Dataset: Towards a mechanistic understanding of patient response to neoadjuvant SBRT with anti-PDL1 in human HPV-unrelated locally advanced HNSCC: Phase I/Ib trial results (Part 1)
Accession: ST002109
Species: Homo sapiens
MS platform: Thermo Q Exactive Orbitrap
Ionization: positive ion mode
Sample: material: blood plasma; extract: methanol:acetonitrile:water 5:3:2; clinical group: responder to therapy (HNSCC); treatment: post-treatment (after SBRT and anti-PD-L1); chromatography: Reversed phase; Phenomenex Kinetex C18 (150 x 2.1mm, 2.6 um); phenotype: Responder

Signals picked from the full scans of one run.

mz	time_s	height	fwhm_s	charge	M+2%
84.058	116	7.7e5	12	-	-
104.108	116	6.3e5	5	-	-
102.067	116	2.8e5	13	-	-
316.248	116	1.4e6	3	1	-
97.077	116	1.2e6	10	-	-
524.371	117	5.6e6	7	1	5
703.574	117	2.9e6	9	1	11
701.559	117	6.7e5	8	1	-
735.572	117	4.9e5	9	1	-
749.588	117	3.9e5	8	-	-
496.340	117	2.1e7	6	1	-
544.340	117	1.8e6	5	1	-
184.073	117	1.1e6	8	-	-
746.569	117	1.0e6	9	-	-
808.583	117	4.5e5	9	1	-
675.543	117	4.2e5	9	1	11
780.552	117	3.6e5	9	1	-
171.149	117	2.9e5	4	-	-
720.553	117	2.8e5	9	1	13
226.180	117	2.9e5	3	1	-
498.346	118	1.0e6	6	-	-
274.274	118	8.3e5	3	1	-
518.322	118	5.3e5	7	-	-
144.982	118	4.0e5	11	-	-
343.286	118	2.8e5	8	2	-
241.227	118	9.0e5	4	1	-
239.118	118	3.2e5	3	1	-
758.569	121	7.6e6	9	1	-
760.584	121	6.8e6	9	1	12
786.600	121	3.4e6	9	1	16
782.569	121	2.7e6	9	1	-
734.569	121	1.1e6	9	-	-
748.584	121	7.9e5	9	-	-
774.600	121	7.5e5	9	1	-
806.569	121	7.5e5	8	1	-
747.573	121	5.2e5	8	-	-
772.584	121	4.8e5	9	1	-
104.108	121	4.4e5	1	-	-
546.355	121	3.0e5	5	1	-
756.553	121	2.8e5	11	-	-
228.196	122	3.4e5	3	1	-
301.074	123	2.8e5	4	1	31
286.144	128	3.7e5	3	1	-
415.211	129	5.1e5	5	1	4
100.040	140	1.0e6	27	1	-
117.066	140	5.2e5	27	-	-
85.077	145	3.1e5	13	-	-
104.108	146	5.1e5	3	1	-
338.341	156	3.8e5	3	1	3
104.108	168	4.4e5	2	1	-
104.107	181	3.1e5	4	-	-
74.061	187	4.8e5	15	-	-
72.045	193	3.7e5	22	-	-
104.108	196	4.9e5	2	1	-
141.085	198	5.4e5	55	1	-
76.040	200	1.8e6	12	1	-
90.056	200	2.8e5	12	-	-
83.061	201	2.6e7	26	1	-
75.056	201	5.6e5	20	-	-
71.061	202	1.5e6	37	-	-
140.082	202	8.2e6	57	-	-
128.118	205	3.1e5	12	-	-
84.045	206	3.3e5	33	-	-
130.050	206	2.9e5	46	1	-
104.108	207	3.6e5	2	-	-
87.092	207	5.8e5	15	-	-
69.046	207	3.9e5	15	-	-
85.077	217	2.2e6	11	-	-
97.077	217	9.8e5	29	-	-
74.061	217	8.4e5	28	-	-
81.045	218	8.2e6	28	-	-
72.069	218	2.6e6	29	1	-
175.098	218	2.7e5	29	-	-
179.093	218	3.1e6	31	-	-
371.101	218	4.6e5	33	1	18
166.098	218	3.9e5	33	1	-
135.079	218	3.9e5	29	-	-
69.046	220	4.0e5	14	-	-
115.051	220	3.6e5	29	-	-
223.064	220	3.3e5	36	-	-
104.108	220	2.8e5	3	-	-
100.064	220	5.3e6	29	1	-
99.056	220	5.0e6	28	-	-
113.071	220	4.3e6	33	1	-
96.056	220	6.8e5	28	1	-
82.049	220	4.1e5	28	-	-
80.050	220	3.0e5	29	-	-
107.061	220	3.0e5	29	-	-
112.051	220	2.8e5	29	-	-
94.053	220	2.7e5	17	-	-
124.087	222	5.7e6	29	1	-
85.040	222	5.1e6	29	-	-
163.098	222	2.6e6	28	-	-
122.072	222	2.2e6	29	1	-
101.071	222	2.2e6	33	1	-
98.072	222	1.3e6	29	-	-
124.051	222	1.3e6	29	1	-
95.061	222	1.1e6	28	-	-
138.066	222	1.0e6	29	-	-
136.087	222	8.6e5	28	1	-
110.072	222	8.6e5	28	1	-
161.082	222	7.3e5	27	1	-
137.082	222	6.6e5	31	-	-
72.045	222	6.6e5	28	1	-
68.050	222	6.3e5	33	-	-
120.056	222	5.2e5	28	1	10
121.064	222	5.0e5	29	-	-
152.082	222	4.8e5	29	1	4
149.082	222	3.8e5	27	1	-
148.087	222	3.8e5	25	-	-
108.056	222	3.7e5	29	-	-
154.097	222	3.5e5	33	-	-
123.056	222	3.2e5	33	-	-
101.035	222	3.0e5	13	-	-
125.071	222	3.0e5	29	-	-
180.096	222	2.9e5	29	-	-
160.074	222	2.8e5	29	-	-
165.077	222	2.8e5	28	-	-
134.071	222	2.8e5	28	-	-
111.092	224	8.8e5	11	1	-
87.092	224	6.1e5	4	-	-
112.087	224	5.8e5	11	-	-
126.103	224	5.5e5	11	-	-
110.020	224	3.6e5	4	-	-
109.076	224	3.5e5	28	-	-
128.118	224	3.0e5	10	-	-
94.046	227	5.5e6	3	-	-
144.982	227	4.8e6	1	1	44
74.097	227	1.9e6	1	-	-
151.035	227	9.5e5	2	1	15
114.559	227	9.3e5	2	-	-
95.044	227	8.2e5	2	-	-
104.108	227	7.9e5	1	-	-
208.039	227	7.7e5	1	-	-
105.043	227	7.7e5	1	-	-
94.546	227	6.2e5	3	-	-
73.533	227	5.4e5	3	-	-
780.551	227	5.3e5	3	1	-
90.977	227	4.8e5	2	-	-
808.583	227	4.7e5	3	1	19
94.547	227	4.0e5	2	-	-
89.069	227	3.4e5	3	-	-
130.159	227	3.0e5	1	-	-
102.034	227	1.5e7	4	-	-
122.547	227	9.3e6	3	-	-
167.013	227	3.3e6	1	1	-
223.988	227	2.8e6	7	-	-
786.600	227	2.4e6	5	1	16
81.521	227	2.0e6	4	-	-
782.568	227	1.9e6	4	1	-
139.018	227	1.4e6	10	-	-
102.536	227	1.3e6	3	-	-
123.049	227	1.0e6	3	-	-
123.041	227	9.0e5	10	1	14
164.067	227	6.7e5	3	1	13
762.591	227	5.8e5	6	-	-
125.986	227	5.7e5	1	-	-
806.569	227	5.1e5	4	1	-
748.584	227	5.0e5	5	-	-
774.600	227	4.9e5	5	1	13
178.991	227	4.3e5	13	-	-
398.762	227	4.0e5	4	2	-
97.992	227	3.5e5	13	-	-
104.031	227	3.1e5	4	-	-
772.584	227	2.7e5	5	1	-
111.040	228	2.5e6	6	-	-
130.522	228	1.2e6	5	-	-
119.082	228	1.0e6	12	-	-
279.647	228	2.9e5	3	2	-
147.076	228	2.7e5	2	-	-
760.584	229	4.6e6	5	1	-
758.569	229	4.5e6	5	1	-
84.081	229	2.6e6	11	1	-
520.340	229	2.6e6	4	1	-
522.355	229	2.6e6	5	1	-
703.574	229	1.9e6	5	1	12
184.073	229	9.1e5	4	-	-
734.569	229	6.4e5	5	1	12
746.569	229	5.9e5	5	1	-
84.058	229	5.1e5	2	-	-
544.339	229	4.2e5	5	1	-
701.559	229	4.1e5	5	1	-
785.588	229	3.1e5	4	-	-
468.308	229	3.0e5	2	1	-
675.543	229	2.7e5	5	1	-
180.044	229	2.7e5	6	-	-
110.020	230	3.9e6	7	-	-
84.064	230	3.3e6	20	-	-
111.021	230	1.4e6	9	-	-
108.023	230	9.3e5	6	-	-
131.534	230	7.3e5	7	-	-
97.077	230	6.3e5	15	-	-
343.286	230	6.3e5	4	2	-
149.988	230	5.7e5	7	-	-
112.018	230	5.7e5	9	-	-
140.951	230	4.6e5	8	-	-
111.520	230	4.2e5	7	-	-
139.988	230	3.1e5	8	-	-
194.525	230	2.7e5	11	-	-
174.012	230	3.8e5	28	-	-
